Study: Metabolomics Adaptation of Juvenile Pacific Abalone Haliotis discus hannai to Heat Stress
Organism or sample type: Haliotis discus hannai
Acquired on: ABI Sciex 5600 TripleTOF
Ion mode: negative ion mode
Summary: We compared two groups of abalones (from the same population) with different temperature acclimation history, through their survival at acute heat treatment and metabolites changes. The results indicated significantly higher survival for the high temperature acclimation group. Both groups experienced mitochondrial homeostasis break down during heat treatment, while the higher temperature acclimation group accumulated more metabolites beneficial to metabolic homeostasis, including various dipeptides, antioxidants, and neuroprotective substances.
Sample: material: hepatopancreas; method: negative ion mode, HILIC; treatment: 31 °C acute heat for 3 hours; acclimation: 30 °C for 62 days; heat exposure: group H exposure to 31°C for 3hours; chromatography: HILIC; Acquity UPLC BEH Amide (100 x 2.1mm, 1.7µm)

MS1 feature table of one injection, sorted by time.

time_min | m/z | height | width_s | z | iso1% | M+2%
0.02 | 374.065 | 3.2e2 | 3 | - | - | -
0.03 | 271.241 | 7.3e2 | 2 | - | - | -
0.03 | 353.355 | 2.3e2 | 2 | - | - | -
0.03 | 314.183 | 6.2e2 | 3 | - | - | -
0.03 | 243.146 | 5.9e2 | 2 | - | - | -
0.03 | 213.021 | 5.3e2 | 2 | - | - | -
0.03 | 164.042 | 3.2e2 | 1 | - | - | -
0.03 | 220.899 | 2.9e2 | 2 | - | - | -
0.03 | 313.923 | 2.3e2 | 2 | - | - | -
0.03 | 110.980 | 1.2e3 | 6 | - | - | -
0.03 | 233.937 | 4.4e2 | 3 | - | - | -
0.03 | 330.218 | 3.5e2 | 2 | - | - | -
0.03 | 394.990 | 2.0e2 | 3 | - | - | -
0.03 | 387.199 | 1.6e2 | 2 | - | - | -
0.03 | 282.405 | 1.4e2 | 1 | - | - | -
0.04 | 252.180 | 3.1e2 | 1 | - | - | -
0.04 | 425.279 | 2.6e2 | 1 | - | - | -
0.04 | 246.030 | 2.6e2 | 4 | - | - | -
0.04 | 373.893 | 1.7e2 | 3 | - | - | -
0.04 | 213.021 | 5.3e2 | 2 | - | - | -
0.04 | 304.164 | 2.2e2 | 2 | - | - | -
0.04 | 503.354 | 1.9e2 | 3 | - | - | -
0.04 | 268.917 | 1.6e2 | 3 | - | - | -
0.04 | 278.024 | 1.6e2 | 2 | - | - | -
0.04 | 235.181 | 3.9e2 | 1 | - | - | -
0.04 | 268.912 | 3.0e2 | 5 | - | - | -
0.04 | 319.945 | 2.2e2 | 1 | - | - | -
0.04 | 387.023 | 1.5e2 | 4 | - | - | -
0.04 | 430.996 | 1.4e2 | 2 | - | - | -
0.05 | 200.182 | 8.4e2 | 5 | - | - | -
0.05 | 240.071 | 7.8e2 | 2 | - | - | -
0.05 | 391.304 | 5.7e2 | 3 | - | - | -
0.05 | 666.096 | 4.7e2 | 3 | - | - | -
0.05 | 356.188 | 3.8e2 | 1 | - | - | -
0.05 | 249.163 | 3.6e2 | 3 | - | - | -
0.05 | 380.995 | 3.2e2 | 4 | - | - | -
0.05 | 446.995 | 2.4e2 | 3 | - | - | -
0.05 | 204.023 | 2.3e2 | 2 | - | - | -
0.05 | 353.217 | 1.3e3 | 12 | - | - | -
0.05 | 475.331 | 6.5e2 | 4 | - | - | -
0.05 | 204.017 | 6.2e2 | 2 | - | - | -
0.05 | 324.205 | 5.1e2 | 2 | - | - | -
0.05 | 516.360 | 3.8e2 | 2 | - | - | -
0.05 | 213.972 | 3.4e2 | 3 | - | - | -
0.05 | 667.092 | 3.4e2 | 5 | - | - | -
0.05 | 334.166 | 3.2e2 | 6 | - | - | -
0.05 | 231.098 | 3.1e2 | 2 | - | - | -
0.05 | 322.230 | 2.4e2 | 3 | - | - | -
0.06 | 297.060 | 1.0e3 | 3 | - | - | -
0.06 | 341.210 | 8.4e2 | 1 | - | - | -
0.06 | 248.593 | 5.3e2 | 3 | - | - | -
0.06 | 395.411 | 4.4e2 | 2 | - | - | -
0.06 | 162.005 | 3.5e2 | 7 | - | - | -
0.06 | 386.285 | 2.8e2 | 3 | - | - | -
0.06 | 289.910 | 2.7e2 | 3 | - | - | -
0.06 | 331.166 | 2.5e2 | 3 | - | - | -
0.06 | 280.250 | 2.1e2 | 3 | - | - | -
0.06 | 254.460 | 1.6e2 | 1 | - | - | -
0.06 | 322.854 | 1.5e2 | 3 | - | - | -
0.06 | 113.004 | 7.1e2 | 5 | - | - | -
0.06 | 271.197 | 5.9e2 | 2 | - | - | -
0.06 | 190.034 | 3.2e2 | 2 | - | - | -
0.06 | 360.188 | 3.2e2 | 3 | - | - | -
0.06 | 382.150 | 2.6e2 | 5 | - | - | -
0.06 | 163.904 | 2.4e2 | 3 | - | - | -
0.06 | 304.883 | 2.3e2 | 1 | - | - | -
0.06 | 352.880 | 2.0e2 | 3 | - | - | -
0.06 | 440.881 | 1.8e2 | 3 | - | - | -
0.06 | 337.221 | 6.6e2 | 2 | - | - | -
0.06 | 131.042 | 4.9e2 | 1 | - | - | -
0.06 | 207.962 | 3.9e2 | 4 | - | - | -
0.06 | 184.107 | 3.0e2 | 5 | - | - | -
0.06 | 304.170 | 2.7e2 | 2 | - | - | -
0.06 | 502.877 | 2.7e2 | 3 | - | - | -
0.06 | 320.855 | 2.6e2 | 4 | - | - | -
0.06 | 286.907 | 2.4e2 | 1 | - | - | -
0.06 | 460.356 | 2.0e2 | 3 | - | - | -
0.06 | 466.331 | 1.9e2 | 4 | - | - | -
0.06 | 344.996 | 1.7e2 | 2 | - | - | -
0.06 | 513.356 | 1.4e2 | 2 | - | - | -
0.07 | 314.046 | 6.2e2 | 2 | - | - | -
0.07 | 284.054 | 4.9e2 | 3 | - | - | -
0.07 | 161.054 | 4.8e2 | 2 | - | - | -
0.07 | 223.156 | 4.2e2 | 2 | - | - | -
0.07 | 286.901 | 3.4e2 | 6 | - | - | -
0.07 | 368.853 | 2.4e2 | 2 | - | - | -
0.07 | 376.964 | 1.6e2 | 2 | - | - | -
0.07 | 481.152 | 1.4e2 | 2 | - | - | -
0.07 | 249.159 | 3.8e2 | 3 | - | - | -
0.07 | 278.160 | 3.8e2 | 3 | - | - | -
0.07 | 301.190 | 3.6e2 | 1 | - | - | -
0.07 | 385.160 | 3.0e2 | 1 | - | - | -
0.07 | 248.217 | 2.8e2 | 12 | - | - | -
0.07 | 231.135 | 2.7e2 | 2 | - | - | -
0.07 | 352.235 | 2.3e2 | 2 | - | - | -
0.07 | 366.862 | 2.1e2 | 3 | - | - | -
0.07 | 320.861 | 1.8e2 | 2 | - | - | -
0.07 | 432.834 | 1.7e2 | 2 | - | - | -
0.07 | 349.873 | 1.6e2 | 1 | - | - | -
0.07 | 383.333 | 1.6e2 | 3 | - | - | -
0.07 | 272.171 | 1.5e2 | 2 | - | - | -
0.07 | 343.277 | 1.4e2 | 2 | - | - | -
0.07 | 252.184 | 4.5e2 | 1 | - | - | -
0.07 | 234.932 | 4.5e2 | 4 | - | - | -
0.07 | 76.741 | 4.1e2 | 4 | - | - | -
0.07 | 196.033 | 3.5e2 | 3 | - | - | -
0.07 | 258.067 | 3.0e2 | 1 | - | - | -
0.07 | 296.241 | 2.4e2 | 2 | - | - | -
0.08 | 374.063 | 4.5e2 | 2 | - | - | -
0.08 | 418.234 | 2.0e2 | 5 | - | - | -
0.08 | 410.181 | 6.4e2 | 5 | - | - | -
0.08 | 215.014 | 5.2e2 | 1 | - | - | -
0.08 | 405.243 | 3.7e2 | 3 | - | - | -
0.08 | 453.356 | 3.0e2 | 2 | - | - | -
0.08 | 278.017 | 2.9e2 | 2 | - | - | -
0.08 | 319.897 | 1.8e2 | 2 | - | - | -
0.08 | 394.996 | 1.5e2 | 2 | - | - | -
0.08 | 135.051 | 8.6e2 | 22 | - | - | -
0.08 | 71.016 | 6.4e2 | 1 | - | - | -
0.08 | 201.914 | 4.8e2 | 3 | - | - | -
0.08 | 162.947 | 4.2e2 | 3 | - | - | -
0.08 | 365.283 | 4.1e2 | 3 | - | - | -
0.08 | 381.252 | 3.9e2 | 6 | - | - | -
0.08 | 251.015 | 3.9e2 | 1 | - | - | -
0.08 | 424.201 | 3.6e2 | 4 | - | - | -
0.08 | 68.016 | 3.5e2 | 2 | - | - | -
0.08 | 375.060 | 3.0e2 | 7 | - | - | -
0.08 | 473.305 | 3.0e2 | 2 | - | - | -
0.08 | 467.338 | 3.0e2 | 2 | - | - | -
0.08 | 109.946 | 3.0e2 | 4 | - | - | -
0.08 | 426.153 | 2.5e2 | 6 | - | - | -
0.08 | 372.269 | 2.3e2 | 2 | - | - | -
0.08 | 480.927 | 2.3e2 | 4 | - | - | -
0.08 | 368.223 | 2.0e2 | 2 | - | - | -
0.08 | 188.029 | 1.8e2 | 3 | - | - | -
0.08 | 153.875 | 1.2e2 | 1 | - | - | -
0.09 | 255.100 | 6.4e2 | 4 | - | - | -
0.09 | 308.202 | 6.1e2 | 7 | - | - | -
0.09 | 131.077 | 5.6e2 | 2 | - | - | -
0.09 | 316.937 | 5.0e2 | 2 | - | - | -
0.09 | 416.860 | 3.4e2 | 6 | - | - | -
0.09 | 336.923 | 2.8e2 | 2 | - | - | -
0.09 | 356.186 | 2.8e2 | 2 | - | - | -
0.09 | 366.182 | 2.0e2 | 2 | - | - | -
0.09 | 612.982 | 2.0e2 | 2 | - | - | -
0.09 | 692.159 | 1.3e2 | 3 | - | - | -
0.09 | 240.071 | 8.7e2 | 5 | - | - | -
0.09 | 271.239 | 7.0e2 | 2 | - | - | -
0.09 | 258.933 | 5.5e2 | 7 | - | - | -
0.09 | 330.218 | 5.5e2 | 2 | - | - | -
0.09 | 286.074 | 2.9e2 | 3 | - | - | -
0.09 | 397.350 | 2.8e2 | 7 | - | - | -
0.09 | 210.028 | 2.6e2 | 3 | - | - | -
0.09 | 352.241 | 2.5e2 | 4 | - | - | -
0.09 | 343.910 | 1.3e2 | 2 | - | - | -
0.09 | 121.950 | 6.9e2 | 2 | - | - | -
0.09 | 315.173 | 3.8e2 | 2 | - | - | -
0.09 | 456.858 | 2.8e2 | 7 | - | - | -
0.09 | 289.903 | 2.7e2 | 2 | - | - | -
0.09 | 314.940 | 2.4e2 | 5 | - | - | -
0.09 | 495.162 | 1.6e2 | 5 | - | - | -
0.10 | 396.164 | 8.6e2 | 8 | - | - | -
0.10 | 242.231 | 8.0e2 | 2 | - | - | -
0.10 | 337.220 | 7.4e2 | 2 | - | - | -
0.10 | 211.142 | 6.2e2 | 2 | - | - | -
0.10 | 213.020 | 4.8e2 | 3 | - | - | -
0.10 | 220.898 | 4.0e2 | 3 | - | - | -
0.10 | 130.094 | 3.0e2 | 2 | - | - | -
0.10 | 142.057 | 5.7e2 | 5 | - | - | -
0.10 | 218.995 | 4.6e2 | 2 | - | - | -
0.10 | 116.039 | 3.4e2 | 2 | - | - | -
0.10 | 401.913 | 3.0e2 | 2 | - | - | -
0.10 | 480.931 | 3.0e2 | 4 | - | - | -
0.10 | 428.894 | 2.9e2 | 6 | - | - | -
0.10 | 352.992 | 2.6e2 | 3 | - | - | -
0.10 | 389.864 | 2.6e2 | 3 | - | - | -
0.10 | 516.979 | 2.5e2 | 3 | - | - | -
0.10 | 163.903 | 2.1e2 | 2 | - | - | -
0.10 | 486.903 | 1.9e2 | 5 | - | - | -
0.11 | 122.030 | 8.3e2 | 4 | - | - | -
0.11 | 209.139 | 6.2e2 | 6 | - | - | -
0.11 | 319.174 | 5.8e2 | 5 | - | - | -
0.11 | 211.154 | 5.5e2 | 6 | - | - | -
0.11 | 351.234 | 5.5e2 | 1 | - | - | -
0.11 | 324.200 | 4.8e2 | 2 | - | - | -
0.11 | 490.329 | 4.0e2 | 8 | - | - | -
0.11 | 349.253 | 3.8e2 | 3 | - | - | -
0.11 | 126.061 | 3.7e2 | 2 | - | - | -
0.11 | 101.929 | 3.6e2 | 5 | - | - | -
0.11 | 328.198 | 4.7e2 | 1 | - | - | -
0.11 | 193.095 | 3.2e2 | 3 | - | - | -
0.11 | 357.031 | 2.7e2 | 2 | - | - | -
0.11 | 513.351 | 2.0e2 | 3 | - | - | -
0.11 | 182.066 | 1.8e2 | 1 | - | - | -
0.11 | 234.167 | 8.5e2 | 2 | - | - | -
0.11 | 225.039 | 7.8e2 | 2 | - | - | -
0.11 | 371.086 | 6.2e2 | 2 | 1 | 36 | -
0.11 | 177.912 | 4.6e2 | 2 | - | - | -
0.11 | 353.356 | 3.1e2 | 3 | - | - | -
0.11 | 417.894 | 2.6e2 | 4 | - | - | -
0.11 | 530.341 | 2.2e2 | 5 | - | - | -
0.11 | 325.326 | 1.8e2 | 2 | - | - | -
0.11 | 399.344 | 1.7e2 | 2 | - | - | -
0.11 | 444.993 | 1.2e2 | 2 | - | - | -
0.12 | 234.932 | 4.2e2 | 2 | - | - | -
0.12 | 350.885 | 3.5e2 | 4 | - | - | -
0.12 | 274.949 | 3.1e2 | 3 | - | - | -
0.12 | 192.037 | 2.6e2 | 2 | - | - | -
0.12 | 218.055 | 2.5e2 | 2 | - | - | -
0.12 | 322.226 | 2.4e2 | 2 | - | - | -
0.12 | 395.167 | 2.2e2 | 2 | - | - | -
0.12 | 361.216 | 2.1e2 | 2 | - | - | -
0.12 | 426.892 | 1.4e2 | 1 | - | - | -
0.12 | 243.072 | 7.6e2 | 1 | - | - | -
0.12 | 254.233 | 6.3e2 | 2 | - | - | -
0.12 | 284.059 | 3.6e2 | 4 | - | - | -
0.12 | 213.973 | 3.4e2 | 2 | - | - | -
0.12 | 190.034 | 3.0e2 | 1 | - | - | -
0.12 | 322.854 | 2.3e2 | 4 | - | - | -
0.12 | 230.042 | 2.1e2 | 2 | - | - | -
0.12 | 384.229 | 1.7e2 | 2 | - | - | -
0.12 | 515.349 | 1.2e3 | 5 | - | - | -
0.12 | 100.930 | 1.0e3 | 2 | - | - | -
0.12 | 112.990 | 9.2e2 | 4 | - | - | -
0.12 | 108.026 | 7.1e2 | 3 | - | - | -
0.12 | 233.934 | 4.5e2 | 4 | - | - | -
0.12 | 378.172 | 3.8e2 | 7 | - | - | -
0.12 | 374.897 | 3.6e2 | 8 | - | - | -
0.12 | 316.041 | 3.4e2 | 2 | - | - | -
0.12 | 264.002 | 3.0e2 | 4 | - | - | -
0.12 | 446.991 | 2.6e2 | 2 | - | - | -
0.12 | 282.399 | 1.3e2 | 3 | - | - | -
0.13 | 281.977 | 1.6e3 | 2 | - | - | -
0.13 | 341.215 | 1.0e3 | 5 | - | - | -
0.13 | 131.040 | 6.8e2 | 8 | - | - | -
0.13 | 369.146 | 3.5e2 | 9 | - | - | -
0.13 | 430.892 | 2.7e2 | 8 | - | - | -
0.13 | 394.993 | 2.7e2 | 3 | - | - | -
0.13 | 323.987 | 2.4e2 | 2 | - | - | -
0.13 | 335.988 | 2.2e2 | 3 | - | - | -
0.13 | 460.353 | 2.0e2 | 3 | - | - | -
0.13 | 236.926 | 1.6e2 | 2 | - | - | -
0.13 | 288.170 | 6.9e2 | 6 | - | - | -
0.13 | 191.115 | 5.0e2 | 3 | - | - | -
0.13 | 416.862 | 4.2e2 | 4 | - | - | -
0.13 | 497.191 | 3.3e2 | 14 | - | - | -
0.13 | 330.997 | 3.1e2 | 1 | - | - | -
0.13 | 260.892 | 2.5e2 | 4 | - | - | -
0.13 | 352.878 | 2.1e2 | 5 | - | - | -
0.14 | 214.155 | 1.6e3 | 2 | - | - | -
0.14 | 337.252 | 7.4e2 | 2 | - | - | -
0.14 | 256.971 | 6.4e2 | 3 | - | - | -
0.14 | 161.052 | 6.2e2 | 5 | - | - | -
0.14 | 245.076 | 4.3e2 | 2 | - | - | -
0.14 | 375.238 | 3.0e2 | 2 | - | - | -
0.14 | 216.932 | 2.6e2 | 4 | - | - | -
0.14 | 323.980 | 2.5e2 | 2 | - | - | -
0.14 | 390.871 | 2.2e2 | 2 | - | - | -
0.14 | 272.174 | 2.0e2 | 3 | - | - | -
0.14 | 357.033 | 1.9e2 | 2 | - | - | -
0.14 | 313.182 | 1.5e3 | 1 | - | - | -
0.14 | 323.181 | 5.7e2 | 1 | - | - | -
0.14 | 349.259 | 5.6e2 | 3 | - | - | -
0.14 | 258.935 | 5.0e2 | 2 | - | - | -
0.14 | 134.901 | 4.8e2 | 3 | - | - | -
0.14 | 330.223 | 3.8e2 | 2 | - | - | -
0.14 | 667.100 | 3.4e2 | 4 | - | - | -
0.14 | 198.006 | 3.4e2 | 7 | - | - | -
0.14 | 411.182 | 2.6e2 | 2 | - | - | -
0.14 | 184.105 | 2.5e2 | 3 | - | - | -
0.14 | 234.171 | 6.0e2 | 2 | - | - | -
0.14 | 410.181 | 5.7e2 | 9 | - | - | -
0.14 | 220.896 | 3.5e2 | 2 | - | - | -
0.14 | 326.867 | 3.4e2 | 6 | - | - | -
0.14 | 276.045 | 3.3e2 | 2 | - | - | -
0.14 | 373.890 | 2.9e2 | 7 | - | - | -
0.14 | 368.856 | 2.5e2 | 5 | - | - | -
0.14 | 72.012 | 2.2e2 | 4 | - | - | -
0.15 | 475.327 | 8.6e2 | 8 | - | - | -
0.15 | 239.139 | 8.2e2 | 12 | - | - | -
0.15 | 465.328 | 6.7e2 | 8 | 1 | 41 | -
0.15 | 417.229 | 6.5e2 | 12 | - | - | -
0.15 | 220.013 | 4.9e2 | 10 | - | - | -
0.15 | 516.356 | 4.0e2 | 4 | - | - | -
0.15 | 251.019 | 3.7e2 | 4 | - | - | -
0.15 | 302.881 | 3.6e2 | 3 | - | - | -
0.15 | 380.995 | 3.2e2 | 7 | - | - | -
0.15 | 240.893 | 2.5e2 | 2 | - | - | -
0.15 | 203.023 | 9.9e2 | 15 | - | - | -
0.15 | 181.947 | 8.4e2 | 14 | - | - | -
0.15 | 246.907 | 5.6e2 | 3 | - | - | -
0.15 | 352.234 | 2.9e2 | 2 | - | - | -
0.15 | 403.241 | 2.8e2 | 2 | - | - | -
0.15 | 186.166 | 2.6e2 | 4 | - | - | -
0.15 | 249.162 | 6.9e2 | 3 | - | - | -
0.15 | 178.991 | 5.9e2 | 6 | - | - | -
0.15 | 666.093 | 4.4e2 | 6 | - | - | -
0.15 | 250.864 | 1.7e2 | 2 | - | - | -
0.15 | 313.925 | 1.5e2 | 2 | - | - | -
0.16 | 266.045 | 7.3e2 | 10 | - | - | -
0.16 | 266.917 | 3.8e2 | 9 | - | - | -
0.16 | 246.028 | 3.8e2 | 3 | - | - | -
0.16 | 347.878 | 3.6e2 | 3 | - | - | -
0.16 | 198.003 | 3.6e2 | 2 | - | - | -
0.16 | 612.989 | 3.3e2 | 3 | - | - | -
0.16 | 334.911 | 3.2e2 | 3 | - | - | -
0.16 | 304.885 | 3.0e2 | 5 | - | - | -
0.16 | 441.275 | 2.8e2 | 8 | - | - | -
0.16 | 286.903 | 2.8e2 | 8 | - | - | -
0.16 | 320.184 | 2.7e2 | 2 | - | - | -
0.16 | 513.358 | 2.0e2 | 3 | - | - | -
0.16 | 559.013 | 1.9e2 | 6 | - | - | -
0.16 | 425.384 | 1.9e2 | 3 | - | - | -
0.16 | 353.997 | 1.9e2 | 2 | - | - | -
0.16 | 356.189 | 1.6e2 | 2 | - | - | -
0.16 | 328.202 | 6.9e2 | 9 | - | - | -
0.16 | 97.935 | 5.5e2 | 2 | - | - | -
0.16 | 401.259 | 4.9e2 | 16 | - | - | -
0.16 | 292.904 | 3.9e2 | 6 | - | - | -
0.16 | 205.171 | 3.6e2 | 4 | - | - | -
0.16 | 377.176 | 3.5e2 | 11 | - | - | -
0.16 | 425.277 | 2.6e2 | 7 | - | - | -
0.16 | 430.995 | 2.3e2 | 1 | - | - | -
0.16 | 357.212 | 2.1e2 | 3 | - | - | -
0.16 | 480.926 | 2.0e2 | 1 | - | - | -
0.16 | 168.035 | 5.2e2 | 4 | - | - | -
0.16 | 342.093 | 3.2e2 | 2 | - | - | -
0.16 | 667.093 | 3.2e2 | 1 | - | - | -
0.16 | 342.212 | 2.5e2 | 1 | - | - | -
0.16 | 254.458 | 2.1e2 | 5 | - | - | -
0.16 | 389.868 | 1.7e2 | 4 | - | - | -
0.17 | 214.154 | 2.0e3 | 14 | - | - | -
0.17 | 207.022 | 1.8e3 | 14 | - | - | -
0.17 | 206.022 | 1.1e3 | 15 | - | - | -
0.17 | 277.145 | 9.6e2 | 14 | - | - | -
0.17 | 295.238 | 5.7e2 | 10 | - | - | -
0.17 | 308.171 | 5.7e2 | 4 | - | - | -
0.17 | 382.148 | 5.4e2 | 4 | - | - | -
0.17 | 282.979 | 3.3e2 | 5 | - | - | -
0.17 | 366.186 | 2.1e2 | 3 | - | - | -
0.17 | 313.179 | 1.9e3 | 12 | - | - | -
0.17 | 194.091 | 7.2e2 | 14 | - | - | -
0.17 | 266.048 | 5.9e2 | 7 | - | - | -
0.17 | 164.042 | 5.4e2 | 7 | - | - | -
0.17 | 349.256 | 5.2e2 | 1 | - | - | -
0.17 | 230.994 | 4.3e2 | 3 | - | - | -
0.17 | 107.066 | 4.3e2 | 5 | - | - | -
0.17 | 307.174 | 3.6e2 | 3 | - | - | -
0.17 | 350.240 | 3.5e2 | 1 | - | - | -
0.17 | 287.175 | 3.0e2 | 4 | - | - | -
0.17 | 186.086 | 2.7e2 | 1 | - | - | -
0.17 | 378.174 | 2.6e2 | 2 | - | - | -
0.17 | 497.197 | 2.4e2 | 3 | - | - | -
0.17 | 372.086 | 2.3e2 | 1 | - | - | -
0.18 | 213.024 | 5.5e2 | 3 | - | - | -
0.18 | 300.041 | 4.7e2 | 6 | - | - | -
0.18 | 268.141 | 4.3e2 | 2 | - | - | -
0.18 | 322.227 | 2.0e2 | 1 | - | - | -
0.18 | 373.063 | 9.8e2 | 7 | - | - | -
0.18 | 319.178 | 5.6e2 | 8 | - | - | -
0.18 | 267.086 | 5.5e2 | 2 | - | - | -
0.18 | 381.252 | 4.7e2 | 10 | - | - | -
0.18 | 512.379 | 3.6e2 | 11 | - | - | -
0.18 | 425.152 | 3.2e2 | 2 | - | - | -
0.18 | 412.143 | 2.5e2 | 3 | - | - | -
0.18 | 303.033 | 2.2e2 | 2 | - | - | -
0.18 | 236.922 | 2.0e2 | 2 | - | - | -
0.18 | 519.173 | 2.0e2 | 2 | - | - | -
0.18 | 341.212 | 9.6e2 | 4 | - | - | -
0.18 | 181.944 | 6.9e2 | 2 | - | - | -
0.18 | 153.061 | 4.4e2 | 2 | - | - | -
0.18 | 249.159 | 4.0e2 | 1 | - | - | -
0.18 | 352.996 | 3.8e2 | 4 | - | - | -
0.18 | 330.993 | 2.6e2 | 2 | - | - | -
0.18 | 346.992 | 2.6e2 | 2 | - | - | -
0.18 | 317.963 | 2.6e2 | 5 | - | - | -
0.18 | 335.983 | 2.2e2 | 4 | - | - | -
0.18 | 430.885 | 2.0e2 | 2 | - | - | -
0.18 | 184.106 | 1.8e2 | 2 | - | - | -
0.19 | 166.057 | 6.7e2 | 1 | - | - | -
0.19 | 311.308 | 5.7e2 | 2 | - | - | -
0.19 | 324.201 | 5.4e2 | 2 | - | - | -
0.19 | 255.101 | 5.1e2 | 4 | - | - | -
0.19 | 348.222 | 4.8e2 | 9 | - | - | -
0.19 | 490.332 | 3.7e2 | 3 | - | - | -
0.19 | 350.142 | 3.3e2 | 2 | - | - | -
0.19 | 513.349 | 3.3e2 | 2 | - | - | -
0.19 | 318.919 | 3.0e2 | 6 | - | - | -
0.19 | 432.837 | 3.0e2 | 7 | - | - | -
0.19 | 397.349 | 2.9e2 | 2 | - | - | -
0.19 | 160.033 | 2.8e2 | 3 | - | - | -
0.19 | 476.333 | 2.7e2 | 4 | - | - | -
0.19 | 289.916 | 2.6e2 | 3 | - | - | -
0.19 | 516.350 | 2.5e2 | 2 | - | - | -
0.19 | 323.981 | 2.4e2 | 2 | - | - | -
0.19 | 196.161 | 2.2e2 | 4 | - | - | -
0.19 | 165.901 | 2.2e2 | 1 | - | - | -
0.19 | 122.040 | 6.6e2 | 2 | - | - | -
0.19 | 201.087 | 4.5e2 | 1 | - | - | -
0.19 | 300.038 | 4.0e2 | 2 | - | - | -
